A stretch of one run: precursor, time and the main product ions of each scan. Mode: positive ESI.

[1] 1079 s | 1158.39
1158.27 8
1140.33 26
1130.39 12
1114.36 100
1113.57 2
1096.46 2
1092.37 6
1086.35 5
1059.15 3
1050.51 2
1048.43 4
1026.34 3
1025.47 2
1022.44 2
1013.29 2
997.37 5
915.26 3
913.27 4
657.22 2

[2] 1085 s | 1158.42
1158.35 9
1140.36 24
1130.37 13
1114.37 100
1092.44 11
1086.34 5
1073.33 3
1066.45 4
1059.27 2
1050.40 2
1026.29 5
1025.19 4
1022.42 2
997.31 4
915.29 3
913.22 3

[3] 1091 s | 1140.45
1140.35 22
1122.35 20
1112.36 10
1106.49 2
1096.39 100
1094.42 4
1092.43 2
1078.39 8
1068.48 3
1041.46 2
997.29 4
992.37 3
979.38 2
881.24 4
879.29 3
795.10 7

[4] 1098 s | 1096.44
1096.36 36
1078.31 15
1068.33 14
1062.37 3
1052.36 100
1050.30 6
1034.41 3
1024.36 3
964.32 11
853.22 4
851.25 3

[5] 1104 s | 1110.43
1110.30 23
1092.28 16
1082.36 15
1066.35 100
1064.33 3
1048.30 4
1038.41 2
993.05 2
978.30 8
949.11 3
923.30 2
867.27 2
865.16 4
765.18 5
633.16 2

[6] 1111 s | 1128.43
1128.40 11
1110.29 20
1100.36 16
1094.40 26
1084.40 100
1066.33 3
1056.46 4
1050.43 5
996.33 5
985.38 3
967.17 3
885.33 4
883.27 3
783.24 2

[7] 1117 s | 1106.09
1106.29 27
1088.37 33
1078.53 22
1062.21 100
1031.51 9
974.70 10
906.29 16
861.86 37
827.18 17
817.26 31
736.98 5
715.17 8
615.02 35
501.44 57

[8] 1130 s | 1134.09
1115.35 17
1105.21 100
1089.38 66
1088.61 10
1056.28 27
1045.26 9
1035.28 22
984.36 40
982.65 27
763.08 7
695.64 15
683.85 20

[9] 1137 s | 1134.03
1115.35 19
1105.29 40
1104.17 44
1099.22 50
1097.30 21
1089.44 100
1061.21 30
729.10 14
525.33 21

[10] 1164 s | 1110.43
1110.35 19
1092.32 12
1082.39 9
1066.35 100
1064.28 2
1048.37 6
978.40 5
967.20 3
949.34 2
867.32 2
765.16 4

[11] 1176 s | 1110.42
1110.31 17
1092.26 15
1082.32 8
1066.36 100
1048.28 4
1038.41 3
1011.37 4
978.33 6
967.30 4
865.30 2
765.15 4

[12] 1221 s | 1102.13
1102.12 10
1084.14 17
1068.49 100
1067.28 19
1066.01 6
1059.52 41
1058.49 9
1040.44 17
1014.38 6
1003.17 17
954.18 28
858.47 8
729.20 7
694.81 16
684.51 11

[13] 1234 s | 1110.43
1110.42 23
1092.32 20
1082.35 15
1080.25 3
1066.36 100
1048.28 6
1038.39 3
1011.29 3
978.35 9
967.40 5
923.42 2
867.23 3
865.24 3
779.19 4
765.19 4
739.16 2

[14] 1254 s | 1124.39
1124.36 13
1106.35 10
1096.31 7
1080.38 100
1078.47 3
1062.36 4
1052.36 2
1025.31 3
992.29 10
981.33 3
937.28 2
879.28 4
779.17 7

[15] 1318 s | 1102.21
1084.13 100
1042.30 6
1011.13 7
982.29 12
946.09 12
942.82 9
935.28 5
924.29 6
850.08 2
841.08 7
836.96 10
695.07 3
652.02 7
626.77 22
611.01 17
575.70 10
535.21 17

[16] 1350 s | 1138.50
1138.36 17
1121.41 7
1120.35 16
1111.38 3
1110.40 8
1095.45 34
1094.47 100
1093.79 3
1077.41 2
1076.47 6
1066.45 4
1039.35 3
1007.47 3
1006.43 9
995.32 2
895.38 4
893.35 3
793.27 8

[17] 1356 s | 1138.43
1138.39 19
1120.36 14
1110.40 9
1094.38 100
1093.71 2
1076.40 7
1066.43 3
1039.34 3
1006.39 9
995.34 4
977.27 3
951.34 2
895.27 4
893.37 4
793.30 4

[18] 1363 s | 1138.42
1138.35 19
1120.38 18
1110.37 11
1094.35 100
1076.33 7
1066.30 4
1039.29 3
1019.28 2
1006.32 10
995.26 4
977.18 3
962.28 3
895.32 3
893.21 3
793.21 7
767.30 2
621.36 2

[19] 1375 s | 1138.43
1138.35 26
1120.32 12
1110.30 6
1094.39 100
1076.35 6
1039.29 2
1006.44 8
995.24 3
951.26 3
895.25 2
893.28 5
793.26 4

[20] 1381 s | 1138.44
1138.35 23
1120.33 16
1110.36 10
1094.36 100
1076.37 9
1066.51 4
1006.42 10
895.30 4
893.20 4
793.14 6
779.18 3

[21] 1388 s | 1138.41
1138.35 23
1120.35 19
1110.41 7
1094.37 100
1076.36 7
1066.43 4
1006.37 6
895.27 8
893.29 4
793.24 5
779.21 3

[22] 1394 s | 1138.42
1138.32 19
1120.35 15
1110.48 9
1094.37 100
1092.44 3
1076.27 7
1066.36 3
1006.36 9
981.24 2
895.23 4
893.26 4
793.10 2
779.27 6

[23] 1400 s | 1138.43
1138.38 27
1120.38 13
1110.36 7
1094.41 100
1076.31 6
1006.42 9
981.26 3
937.27 2
895.27 4
893.38 2
779.17 7

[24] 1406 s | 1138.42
1138.41 23
1120.34 16
1110.44 6
1094.37 100
1076.38 5
1050.42 3
1006.39 10
981.18 4
895.32 4
893.34 5
779.26 6

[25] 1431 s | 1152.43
1152.42 29
1134.33 16
1124.38 7
1108.39 100
1106.36 9
1090.36 6
1080.49 2
1020.39 10
951.24 2
909.29 5
907.37 3
793.18 4

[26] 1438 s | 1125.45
1125.36 32
1107.26 37
1097.35 7
1081.36 100
1080.46 4
1063.39 21
1026.34 3
1025.59 2
1006.26 15
993.28 12
982.36 2
981.65 3
964.37 2
962.25 5
938.18 3
897.15 2
880.32 6
853.14 3
782.16 6
780.28 2
779.23 4
726.13 3

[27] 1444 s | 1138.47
1138.37 24
1120.36 14
1110.39 16
1094.36 100
1092.29 4
1076.42 4
1066.36 4
1039.27 3
1006.33 7
995.26 3
977.43 3
951.18 2
895.21 3
893.30 4
793.27 7
780.34 6

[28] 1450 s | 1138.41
1138.36 17
1120.34 14
1110.36 25
1094.37 100
1092.38 8
1076.42 6
1066.41 2
1006.38 9
995.29 2
928.25 3
895.27 4
893.35 5
793.15 5
780.24 9
767.31 2

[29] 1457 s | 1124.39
1124.35 14
1106.27 13
1096.38 9
1080.36 100
1062.39 6
1052.23 3
992.33 8
981.16 4
948.26 2
937.27 3
881.29 3
879.30 3
779.21 9

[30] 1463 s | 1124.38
1124.40 19
1106.33 11
1096.36 8
1080.32 100
1062.34 7
1052.39 5
1025.29 3
992.30 8
981.33 3
963.28 3
937.28 4
881.25 5
879.25 4
779.19 8
753.31 3

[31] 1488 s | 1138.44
1138.42 12
1120.39 16
1110.42 8
1094.38 100
1076.40 4
1066.40 4
1038.98 3
1006.35 9
995.28 3
977.40 2
962.25 2
895.34 3
893.36 3
793.18 10

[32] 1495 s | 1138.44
1138.39 16
1120.38 19
1110.41 10
1094.36 100
1076.25 6
1039.21 2
1011.24 2
1006.42 10
995.25 5
977.31 3
951.35 4
893.35 3
793.21 8

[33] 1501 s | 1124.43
1124.46 30
1106.33 12
1096.35 6
1080.37 100
1062.33 5
1025.20 3
992.31 9
981.20 5
979.36 2
963.05 2
948.41 2
881.32 5
879.22 5
779.21 5

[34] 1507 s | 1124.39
1124.48 26
1106.32 14
1096.26 12
1080.33 100
1062.25 6
1025.04 3
997.39 2
992.33 12
981.27 4
963.28 3
937.38 2
881.21 4
879.22 4
779.19 4
726.36 2

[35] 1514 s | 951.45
951.39 40
934.39 3
933.47 4
892.43 47
891.45 100
840.36 2
839.34 4
832.51 5
831.51 10

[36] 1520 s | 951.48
951.43 36
892.38 52
891.44 100
839.42 3
832.51 4
831.48 11

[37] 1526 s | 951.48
951.42 47
934.37 2
933.51 3
892.42 49
891.46 100
839.33 3
832.42 5
831.46 10

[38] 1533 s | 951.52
951.41 47
933.42 4
892.41 58
891.45 100
840.49 2
839.45 5
832.54 4
831.57 12

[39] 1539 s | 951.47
951.35 54
934.38 5
933.44 3
892.44 50
891.43 100
839.39 5
832.48 3
831.37 7

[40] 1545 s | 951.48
951.44 48
934.38 3
933.42 3
892.42 52
891.45 100
840.35 2
839.39 3
832.55 4
831.43 8

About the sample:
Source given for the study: six distinct collections of cyanobacteria
Instrument: LCQ Classic
Preparation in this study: Cyanobacterial extracts fractionated into nine fractions by polarity; LC-MS/MS on an LCQ Classic.
Fraction: H
Study: Molecular networking as a dereplication strategy-Figure 3
Accession: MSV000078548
